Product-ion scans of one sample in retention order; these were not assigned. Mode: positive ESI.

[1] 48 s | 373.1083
strong (>30%): 192.048 201.052 282.079
medium (5-30%): 85.027 97.026 127.039 145.047 150.031 153.028 156.035 183.042 194.075 202.066 221.028 281.055 283.088
weak (<5%): 73.031 141.029 162.036 191.035 293.068 299.062

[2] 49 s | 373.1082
strong (>30%): 192.045 201.053 282.078
medium (5-30%): 85.030 156.035 162.036 171.043 193.050 194.071 202.062 210.058 221.037 281.056 283.091
weak (<5%): 91.036 109.026 127.036 141.032 183.036 191.051 200.042 239.039

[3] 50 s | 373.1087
strong (>30%): 192.049 201.052 282.074
medium (5-30%): 85.028 145.045 153.029 156.039 171.043 194.071 202.060 205.078 210.054 221.035 239.044 281.055 282.128
weak (<5%): 69.062 111.049 127.041 129.028 287.215

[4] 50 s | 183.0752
strong (>30%): 69.033 83.048
medium (5-30%): 61.028 73.027 81.032 85.029 87.045 99.041 111.054 129.054
weak (<5%): 65.036 70.036 75.042

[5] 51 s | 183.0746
strong (>30%): 69.033 85.027
medium (5-30%): 61.028 81.034 83.050 87.040 108.051 111.044
weak (<5%): 86.032 99.042 109.066 129.056 136.082

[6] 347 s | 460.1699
strong (>30%): 287.054
medium (5-30%): 85.027 127.038 137.063 257.048
weak (<5%): 87.009 105.017 109.026 138.061 159.031 165.065 231.068 249.049 285.039 287.191 288.085

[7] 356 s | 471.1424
strong (>30%): 85.028 163.040
medium (5-30%): 71.049 129.055 147.067 164.041 325.097
weak (<5%): 86.032 97.028 103.043 130.060 181.050 309.108 326.099

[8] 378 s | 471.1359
strong (>30%): 163.040
medium (5-30%): 71.049 85.027 129.054 164.045 165.050 325.098
weak (<5%): 117.048 127.039 177.056

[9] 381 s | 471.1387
strong (>30%): 163.039
medium (5-30%): 71.050 85.029 129.053 164.042
weak (<5%): 189.066 230.047 231.075 309.083 325.075

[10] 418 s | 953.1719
strong (>30%): 477.104
medium (5-30%): 478.108 478.166 479.109
weak (<5%): 262.115 301.060

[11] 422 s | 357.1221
strong (>30%): 137.057
medium (5-30%): 138.064 151.038 205.086 327.125
weak (<5%): 115.091 117.083 143.041 175.073 203.053

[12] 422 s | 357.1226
strong (>30%): 137.059
medium (5-30%): 138.060 151.040 175.073 327.131
weak (<5%): 122.032 143.049 203.099

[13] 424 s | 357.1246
strong (>30%): 137.059
medium (5-30%): 138.063 143.061 151.040 205.084 327.122
weak (<5%): 203.068 206.079 283.128

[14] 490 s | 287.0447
strong (>30%): 153.017
medium (5-30%): 79.015 154.012

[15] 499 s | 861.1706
strong (>30%): 431.098
medium (5-30%): 255.071 385.033 432.103 433.103

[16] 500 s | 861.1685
strong (>30%): 431.095
medium (5-30%): 255.066 432.103 433.101

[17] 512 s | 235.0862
strong (>30%): 115.055 160.053 175.077 187.075
medium (5-30%): 103.050 105.062 117.069 129.072 132.058 137.059 137.126 143.051 161.060 172.052 174.065 176.080 188.073

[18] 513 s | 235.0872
strong (>30%): 160.054 175.074 187.077
medium (5-30%): 115.053 143.049 144.059 172.050 176.081
weak (<5%): 81.029 105.072 116.059 117.068 129.067 137.060 145.060 157.061 161.065 173.155 174.065 188.085

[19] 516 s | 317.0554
strong (>30%): 302.043
medium (5-30%): 165.055 303.051
weak (<5%): 121.063 137.021 142.117 229.045 274.052 274.099 276.060 288.070 301.037 304.085

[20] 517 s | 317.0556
strong (>30%): 302.041
medium (5-30%): 301.031 303.046
weak (<5%): 85.063 165.053 274.049

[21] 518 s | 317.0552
strong (>30%): 302.042
medium (5-30%): 301.033 303.047
weak (<5%): 274.047 304.055

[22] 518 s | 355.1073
strong (>30%): 137.059
medium (5-30%): 135.045 138.063 138.110 149.021 201.053 203.069 325.105
weak (<5%): 94.043 117.086 156.098 173.054

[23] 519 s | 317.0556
strong (>30%): 302.042
medium (5-30%): 303.045
weak (<5%): 274.049 301.036 304.054

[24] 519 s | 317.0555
strong (>30%): 302.044
medium (5-30%): 303.044
weak (<5%): 274.046 301.035 304.051

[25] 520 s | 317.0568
strong (>30%): 302.042
medium (5-30%): 303.045
weak (<5%): 274.048 301.030 304.048

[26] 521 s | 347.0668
strong (>30%): 149.023 153.021 231.067 259.059 287.052
medium (5-30%): 123.044 151.039 154.020 167.037 175.070 179.038 195.029 225.104 232.075 241.045 259.186 260.064 288.053 305.068 327.151
weak (<5%): 161.037 316.058

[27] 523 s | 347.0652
strong (>30%): 149.023 153.019 231.064 259.060 287.055
medium (5-30%): 123.044 135.046 154.022 195.027 203.029 232.067 241.051 260.060 288.047 305.063
weak (<5%): 127.035 149.084 150.024 157.082 213.055 258.046

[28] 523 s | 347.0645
strong (>30%): 149.022 153.018 231.064 259.059 287.052
medium (5-30%): 123.043 135.053 149.091 150.026 151.038 154.026 179.034 195.022 203.030 241.045 241.151 260.064 288.070

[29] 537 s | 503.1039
strong (>30%): 255.067
medium (5-30%): 147.044 256.068 407.114
weak (<5%): 257.106 428.888

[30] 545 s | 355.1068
strong (>30%): 135.044 137.060
medium (5-30%): 151.037 325.104
weak (<5%): 175.095 205.094

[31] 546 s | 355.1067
strong (>30%): 135.044 137.059
medium (5-30%): 136.052 138.062 143.053 149.024 151.040 163.049 203.081 205.085 325.110
weak (<5%): 122.032

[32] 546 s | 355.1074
strong (>30%): 135.045 137.061
medium (5-30%): 120.084 136.050 138.062 151.038 163.054 193.051 203.069 325.109
weak (<5%): 122.037 143.050 149.019 205.083 205.112 248.127

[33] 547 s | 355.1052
strong (>30%): 135.043 137.061
medium (5-30%): 136.046 138.067 143.050 149.025 151.041 203.075 325.102 325.145
weak (<5%): 117.072 163.035 173.057 326.110

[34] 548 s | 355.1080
strong (>30%): 135.044 137.060
medium (5-30%): 115.067 136.047 138.067 145.054 149.024 151.039 163.043 175.073 203.070 325.114 326.127 355.112

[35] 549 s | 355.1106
strong (>30%): 135.045 137.061
medium (5-30%): 138.062 149.025 151.038 175.074 325.106
weak (<5%): 165.053 173.059

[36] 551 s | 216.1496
strong (>30%): 85.065 97.065
medium (5-30%): 69.069 79.062 98.072 123.098

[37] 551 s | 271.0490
strong (>30%): 153.019 199.073
medium (5-30%): 91.055 119.049 145.026 149.024 153.076 154.028 163.037 203.074 227.072

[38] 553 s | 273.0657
strong (>30%): 149.024 153.018 199.076 271.060
medium (5-30%): 91.054 103.054 131.088 153.066 154.026 200.077 227.073 273.068
weak (<5%): 119.051 121.024 158.977 197.110 209.059 225.084 226.056 255.070 255.138 256.064

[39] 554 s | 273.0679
strong (>30%): 149.023 153.018 199.074 271.062
medium (5-30%): 91.052 103.053 121.030 154.021 200.075 201.088 227.073 255.082
weak (<5%): 181.079 209.055

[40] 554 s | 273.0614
strong (>30%): 149.026 153.019 199.076 271.064
medium (5-30%): 67.015 68.995 91.054 105.037 119.049 200.080 227.070
weak (<5%): 69.070 168.215 229.055 255.074

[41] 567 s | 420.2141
strong (>30%): 81.069 137.130
medium (5-30%): 82.072 95.088 127.046 138.131 145.049
weak (<5%): 128.039

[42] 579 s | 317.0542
strong (>30%): 302.047 303.041
medium (5-30%): 217.046 274.050

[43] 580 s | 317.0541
strong (>30%): 274.051 302.043
medium (5-30%): 111.007 151.040 153.020 201.050 258.027 273.057 285.039 302.146 303.053

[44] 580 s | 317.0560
strong (>30%): 274.051 302.044
medium (5-30%): 99.053 114.089 153.024 199.997 246.054 257.042 257.076 273.039 285.036 286.080 303.045

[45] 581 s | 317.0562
strong (>30%): 302.045
medium (5-30%): 151.038 153.018 218.047 239.041 246.046 257.043 260.031 273.039 274.049 285.043 286.037 301.030 303.044

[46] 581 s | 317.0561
strong (>30%): 302.045
medium (5-30%): 92.970 153.019 229.044 246.052 257.052 261.075 273.044 274.046 285.049 286.052 302.147 303.046
weak (<5%): 139.037 144.987 151.034 245.044

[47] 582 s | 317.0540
strong (>30%): 302.042
medium (5-30%): 151.042 153.018 229.054 246.051 257.039 273.040 274.047 285.047 286.044 303.048 304.054
weak (<5%): 247.067 258.048 261.069 275.057 302.177

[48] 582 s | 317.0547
strong (>30%): 302.044
medium (5-30%): 121.034 151.042 153.021 165.019 181.047 246.053 261.073 274.052 285.042 286.043 303.046
weak (<5%): 139.043 163.042 165.083 229.052 273.039 275.048 276.055 289.119 301.055 304.054

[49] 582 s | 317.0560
strong (>30%): 302.043
medium (5-30%): 121.029 153.021 201.054 229.053 246.054 257.044 273.040 274.046 285.036 303.047
weak (<5%): 85.061 105.069 126.032 136.963 151.042 164.052 165.019 228.047 275.047 286.053 302.168

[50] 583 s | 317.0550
strong (>30%): 302.040
medium (5-30%): 153.019 246.049 257.047 274.050 285.037 303.046
weak (<5%): 85.067 93.030 111.009 151.044 154.023 165.015 219.024 229.051 229.083 243.064 260.027 271.064 275.051 302.187 304.060

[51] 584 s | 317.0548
strong (>30%): 302.041
medium (5-30%): 151.044 153.018 181.050 229.053 257.043 273.041 274.052 285.038 303.047
weak (<5%): 126.031 165.016 231.045 286.113

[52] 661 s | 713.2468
strong (>30%): 137.060 173.061 203.072 233.081 235.097 339.123
medium (5-30%): 135.045 174.063 175.078 187.073 204.077 205.087 234.085 269.078 309.113 321.107 340.126
weak (<5%): 138.061 189.094 206.088 215.076 321.151

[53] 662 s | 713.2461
strong (>30%): 137.060 173.061 203.071 233.081 339.124
medium (5-30%): 135.044 175.078 185.061 187.077 204.075 205.087 234.083 235.098 236.101 269.081 309.116 321.111
weak (<5%): 176.081 189.092 206.089 215.067 340.128

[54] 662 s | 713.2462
strong (>30%): 173.061 203.072 233.081 235.097 339.122
medium (5-30%): 135.045 137.061 175.077 185.063 187.074 204.075 205.084 234.085 309.113 321.110 340.127
weak (<5%): 136.049 174.066 189.090 206.085 217.086 236.110

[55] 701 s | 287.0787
strong (>30%): 153.018 161.061 167.034
medium (5-30%): 119.048 133.065 147.047 154.024 162.063 199.097 242.052 285.075
weak (<5%): 137.063

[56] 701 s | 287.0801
strong (>30%): 153.019 161.061
medium (5-30%): 133.066 147.046 154.021 162.065 167.036 270.055 285.073
weak (<5%): 68.996 135.079 137.068 153.118 185.060

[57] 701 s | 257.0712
strong (>30%): 131.050 153.020
medium (5-30%): 67.018 79.053 95.043 103.055 132.051 151.039 153.095 154.019 255.064
weak (<5%): 108.057 173.065

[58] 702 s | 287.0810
strong (>30%): 153.019 161.061
medium (5-30%): 133.064 162.062 167.033 285.078
weak (<5%): 118.039 147.046 154.021 155.023 179.031 242.050 270.049

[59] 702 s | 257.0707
strong (>30%): 131.049 153.018
medium (5-30%): 103.054 154.023
weak (<5%): 79.051 107.046 123.044 132.054 151.053 173.059 255.063

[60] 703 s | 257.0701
strong (>30%): 131.049 153.019
medium (5-30%): 103.055 154.025
weak (<5%): 79.055 91.053 107.048 132.055 151.039 173.063

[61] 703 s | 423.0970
strong (>30%): 91.054 153.018 259.061 287.058 305.065
medium (5-30%): 92.059 149.023 195.026 203.035 231.065 232.076 288.062 306.082
weak (<5%): 65.042 121.041 123.045 154.037 179.028 340.017

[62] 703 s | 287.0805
strong (>30%): 153.019 161.060
medium (5-30%): 133.065 154.022 162.064 285.077
weak (<5%): 121.064 137.062 242.057 270.053

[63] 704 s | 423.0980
strong (>30%): 91.055 153.019 259.060 287.057 305.069
medium (5-30%): 92.057 123.043 149.024 195.031 231.065 260.062 288.054 306.073
weak (<5%): 65.041 111.012 150.025 154.018 167.035 179.033 199.045 261.056

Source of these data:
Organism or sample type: Myoporum sandwicense
Mass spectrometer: micrOTOF-Q II
Material: leaf extract
Setting: non-Australian
Phylogenetic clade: ag
Data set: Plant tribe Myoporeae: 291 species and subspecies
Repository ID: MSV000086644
